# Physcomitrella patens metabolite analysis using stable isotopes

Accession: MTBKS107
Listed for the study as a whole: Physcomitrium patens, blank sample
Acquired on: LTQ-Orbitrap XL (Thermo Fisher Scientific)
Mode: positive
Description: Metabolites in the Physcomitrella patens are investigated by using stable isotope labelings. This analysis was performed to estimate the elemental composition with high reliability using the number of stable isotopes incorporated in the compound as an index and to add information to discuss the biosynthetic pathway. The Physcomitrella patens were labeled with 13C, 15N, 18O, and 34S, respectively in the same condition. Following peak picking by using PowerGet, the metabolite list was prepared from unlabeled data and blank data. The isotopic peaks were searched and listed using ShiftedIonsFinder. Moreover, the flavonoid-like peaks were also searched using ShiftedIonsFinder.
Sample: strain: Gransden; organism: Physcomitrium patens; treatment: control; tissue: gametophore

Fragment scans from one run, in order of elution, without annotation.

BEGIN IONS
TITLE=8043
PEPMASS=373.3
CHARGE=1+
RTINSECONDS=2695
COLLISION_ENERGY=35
355.3 100
356.9 85
314.3 66
317.2 44
251.2 40
263.2 40
345.2 38
265.3 32
277.4 29
275.2 29
211.2 27
223.2 27
235.3 25
289.4 25
299.2 24
157.0 24
197.2 22
173.2 22
171.2 22
264.2 22
329.2 21
244.3 21
303.3 21
331.3 20
237.3 20
261.2 20
221.1 19
253.3 18
249.1 18
199.2 18
209.3 17
273.3 17
281.2 17
159.2 16
291.3 16
145.2 16
END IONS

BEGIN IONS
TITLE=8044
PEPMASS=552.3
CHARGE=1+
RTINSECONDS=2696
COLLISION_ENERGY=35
411.3 100
534.2 65
END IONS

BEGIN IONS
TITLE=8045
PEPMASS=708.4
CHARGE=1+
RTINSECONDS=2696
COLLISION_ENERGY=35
499.1 100
355.3 66
639.1 46
690.4 14
517.2 14
621.2 8
229.1 7
494.9 7
477.4 6
371.2 6
481.2 6
562.8 5
315.9 5
401.2 5
689.3 4
END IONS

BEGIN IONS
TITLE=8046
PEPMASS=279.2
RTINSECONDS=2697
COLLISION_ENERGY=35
261.2 100
243.3 70
235.0 55
193.0 48
209.2 40
223.2 37
95.1 30
137.2 28
123.1 28
221.0 26
195.2 24
263.0 24
151.2 22
165.2 17
179.2 17
207.2 16
191.2 16
109.1 16
181.2 15
81.1 15
173.2 14
205.0 14
253.0 14
237.1 13
163.1 13
177.2 12
187.1 11
147.2 11
161.1 10
149.1 10
167.0 10
201.1 9
219.2 8
133.2 8
159.2 7
135.2 7
END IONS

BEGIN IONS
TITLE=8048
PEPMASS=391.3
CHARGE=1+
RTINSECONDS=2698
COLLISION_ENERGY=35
373.3 100
149.0 28
279.0 19
374.3 19
299.2 15
295.2 13
335.3 13
355.2 13
223.2 13
251.3 12
209.1 12
345.3 12
363.3 11
291.3 11
263.3 10
282.3 10
235.2 10
233.3 10
211.2 10
281.3 9
269.3 9
347.3 9
167.0 9
317.2 9
289.3 9
265.3 9
277.2 8
249.3 8
145.1 7
283.2 7
183.2 7
372.0 7
195.1 7
157.1 7
171.1 7
307.2 7
END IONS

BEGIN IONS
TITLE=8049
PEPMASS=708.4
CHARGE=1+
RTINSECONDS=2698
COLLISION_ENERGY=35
499.1 100
355.2 54
639.1 42
690.4 14
517.1 8
315.8 7
630.6 6
621.4 5
395.2 5
229.3 5
663.3 4
END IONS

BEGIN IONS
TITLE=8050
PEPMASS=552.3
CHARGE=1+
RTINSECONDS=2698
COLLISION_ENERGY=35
411.4 100
534.2 63
END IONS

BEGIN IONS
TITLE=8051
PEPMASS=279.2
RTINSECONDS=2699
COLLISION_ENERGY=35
261.2 100
235.1 76
243.3 71
193.1 59
263.0 35
209.1 35
221.1 35
223.2 29
95.1 27
137.1 25
123.1 24
151.2 20
195.1 20
207.1 18
252.9 16
109.0 16
187.2 16
179.1 15
173.1 15
177.2 15
165.2 14
181.1 14
167.1 13
237.1 12
205.1 10
219.2 10
149.1 10
161.2 10
201.1 10
81.0 9
163.2 9
191.1 9
147.1 9
135.1 8
159.2 7
183.2 7
END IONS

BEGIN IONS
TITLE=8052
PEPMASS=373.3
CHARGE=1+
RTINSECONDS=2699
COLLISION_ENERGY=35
356.9 100
314.3 65
355.2 51
244.2 19
317.3 18
277.2 16
251.1 15
263.2 14
289.3 13
265.3 13
211.1 12
345.3 10
275.2 10
209.2 10
329.2 10
264.3 9
173.1 9
237.3 9
286.4 8
235.2 8
331.2 8
299.3 8
157.1 8
197.1 8
159.1 8
291.2 7
223.2 7
249.2 7
313.3 7
332.2 7
133.2 7
199.2 6
273.3 6
281.2 6
225.2 6
261.3 6
END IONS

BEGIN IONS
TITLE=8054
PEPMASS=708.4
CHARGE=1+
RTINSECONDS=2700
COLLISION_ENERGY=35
499.3 100
355.2 75
639.2 56
539.3 17
395.3 16
498.6 15
689.1 14
517.2 12
690.3 10
638.4 9
495.0 8
201.2 8
621.3 8
691.3 7
371.2 7
229.1 6
481.2 6
316.0 6
477.3 5
522.9 5
563.1 5
356.2 5
298.1 5
544.6 5
630.5 5
538.7 4
527.3 4
562.5 4
END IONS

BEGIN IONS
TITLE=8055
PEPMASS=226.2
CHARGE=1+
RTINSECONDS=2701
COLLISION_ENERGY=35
144.1 100
END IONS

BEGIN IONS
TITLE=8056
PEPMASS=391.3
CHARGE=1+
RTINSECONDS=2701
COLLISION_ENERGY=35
373.2 100
149.0 43
279.2 17
363.3 14
295.3 12
299.1 11
335.3 11
223.3 10
211.2 10
345.3 9
317.3 9
197.2 9
269.3 8
209.1 8
167.1 8
235.2 7
355.4 7
291.4 7
263.2 7
282.2 7
253.2 7
237.2 7
289.1 7
251.1 7
207.2 7
308.2 7
277.3 6
275.4 6
261.3 6
195.1 6
183.2 6
225.1 6
265.2 6
145.0 6
307.2 6
185.1 5
END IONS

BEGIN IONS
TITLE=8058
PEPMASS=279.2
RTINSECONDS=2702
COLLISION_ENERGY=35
235.0 100
261.2 78
193.0 72
243.2 51
221.0 50
263.1 44
207.1 27
137.2 22
209.2 21
223.2 21
123.1 18
95.1 18
195.1 16
151.1 14
149.2 14
165.2 13
205.1 12
253.2 12
237.0 12
173.3 12
161.2 11
177.1 9
187.2 9
181.1 9
167.0 9
219.2 9
179.2 8
163.2 8
135.2 8
108.9 8
201.3 7
81.1 7
233.2 7
183.0 6
251.3 6
121.2 6
END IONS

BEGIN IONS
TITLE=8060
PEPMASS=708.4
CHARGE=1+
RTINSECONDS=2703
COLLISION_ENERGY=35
499.2 100
639.2 87
355.3 81
395.3 42
539.2 38
689.2 21
495.1 14
563.2 13
621.2 11
690.4 11
365.4 10
201.3 9
500.3 9
691.4 8
477.4 8
545.3 7
371.3 7
556.9 7
523.0 6
517.3 6
356.2 6
481.2 5
662.2 5
663.2 5
229.2 4
562.4 4
316.1 4
671.3 4
END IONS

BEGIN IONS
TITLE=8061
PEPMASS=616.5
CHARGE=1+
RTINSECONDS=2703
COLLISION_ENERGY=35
599.3 100
598.7 45
459.3 7
272.9 6
511.2 5
580.5 5
END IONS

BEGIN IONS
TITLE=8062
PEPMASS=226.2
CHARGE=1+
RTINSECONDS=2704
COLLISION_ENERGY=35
144.1 100
END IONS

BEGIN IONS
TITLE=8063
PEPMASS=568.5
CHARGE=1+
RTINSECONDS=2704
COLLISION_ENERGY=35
368.4 100
311.4 9
END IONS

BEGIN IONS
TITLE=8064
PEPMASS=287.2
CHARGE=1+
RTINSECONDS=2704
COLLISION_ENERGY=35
269.3 100
200.2 37
241.2 33
132.1 32
227.2 26
182.3 22
259.2 21
86.2 17
229.2 12
228.3 12
287.2 11
231.3 11
213.1 10
130.1 9
268.7 8
251.2 8
245.0 7
272.2 7
225.1 7
187.2 6
126.1 6
199.3 6
201.1 6
165.1 6
173.2 5
171.2 5
189.1 5
161.2 4
185.4 4
END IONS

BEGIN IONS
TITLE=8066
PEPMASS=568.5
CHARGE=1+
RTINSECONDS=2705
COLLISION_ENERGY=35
368.4 100
369.5 24
311.4 9
END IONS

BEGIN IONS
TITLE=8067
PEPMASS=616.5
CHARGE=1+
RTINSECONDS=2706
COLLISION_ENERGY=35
599.2 100
598.5 21
459.3 6
END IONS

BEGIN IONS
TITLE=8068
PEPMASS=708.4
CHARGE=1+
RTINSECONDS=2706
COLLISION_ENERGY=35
639.0 100
499.1 74
539.2 72
395.2 60
355.4 53
663.3 22
690.3 19
201.2 17
365.2 15
563.1 13
689.4 12
691.0 12
621.5 12
477.4 11
556.9 10
546.4 8
517.0 7
495.1 7
366.3 7
528.1 6
509.9 6
691.6 5
316.0 5
521.4 5
END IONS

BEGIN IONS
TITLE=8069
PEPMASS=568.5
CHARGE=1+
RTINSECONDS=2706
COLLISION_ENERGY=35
369.4 100
368.4 70
312.3 9
311.3 8
END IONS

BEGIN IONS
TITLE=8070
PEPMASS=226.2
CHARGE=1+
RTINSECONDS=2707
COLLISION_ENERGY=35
144.1 100
END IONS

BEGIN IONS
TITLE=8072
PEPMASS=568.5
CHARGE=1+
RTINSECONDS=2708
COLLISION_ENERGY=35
368.4 100
369.4 21
311.4 9
END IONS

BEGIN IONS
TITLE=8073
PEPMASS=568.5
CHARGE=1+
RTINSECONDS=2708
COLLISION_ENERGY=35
369.4 100
368.4 71
312.4 9
311.3 9
END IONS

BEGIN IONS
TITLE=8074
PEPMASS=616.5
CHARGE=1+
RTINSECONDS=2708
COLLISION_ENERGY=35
599.3 100
598.6 31
459.2 7
273.0 4
END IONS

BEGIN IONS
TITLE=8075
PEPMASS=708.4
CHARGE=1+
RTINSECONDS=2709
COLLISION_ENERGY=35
639.2 100
395.3 83
539.3 80
499.2 39
355.2 31
691.3 24
563.3 20
365.2 20
690.4 20
689.5 15
201.2 13
562.7 13
477.3 11
663.4 11
383.5 10
239.3 10
621.3 9
229.3 8
626.9 7
411.4 7
367.3 7
638.4 7
662.7 6
267.0 6
655.2 6
672.5 6
366.2 6
647.6 6
556.7 6
527.1 5
495.0 5
607.7 5
241.1 5
269.4 5
371.3 5
520.9 5
END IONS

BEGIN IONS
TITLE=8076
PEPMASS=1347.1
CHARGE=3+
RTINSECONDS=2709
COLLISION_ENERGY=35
1877.1 100
1243.1 53
1328.4 36
1878.1 34
1554.5 33
1327.8 28
1329.4 21
1044.8 21
1271.8 19
1706.9 18
1186.9 17
1497.6 17
1385.4 17
1101.3 17
1291.4 15
909.4 15
1557.0 15
1274.1 15
1130.3 14
870.2 14
1226.5 14
1237.5 13
938.8 13
1220.7 12
1296.8 11
1265.1 11
1297.4 11
1293.4 11
1236.4 11
1401.8 11
1186.3 11
1475.2 11
1384.4 10
1090.2 10
1271.1 9
1876.4 9
END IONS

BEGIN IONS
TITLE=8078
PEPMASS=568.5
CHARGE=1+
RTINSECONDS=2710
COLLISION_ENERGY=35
368.4 100
369.4 23
311.4 11
END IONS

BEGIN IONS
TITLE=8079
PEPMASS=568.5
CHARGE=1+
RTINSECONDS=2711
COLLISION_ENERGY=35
369.4 100
368.4 54
311.4 6
312.4 6
END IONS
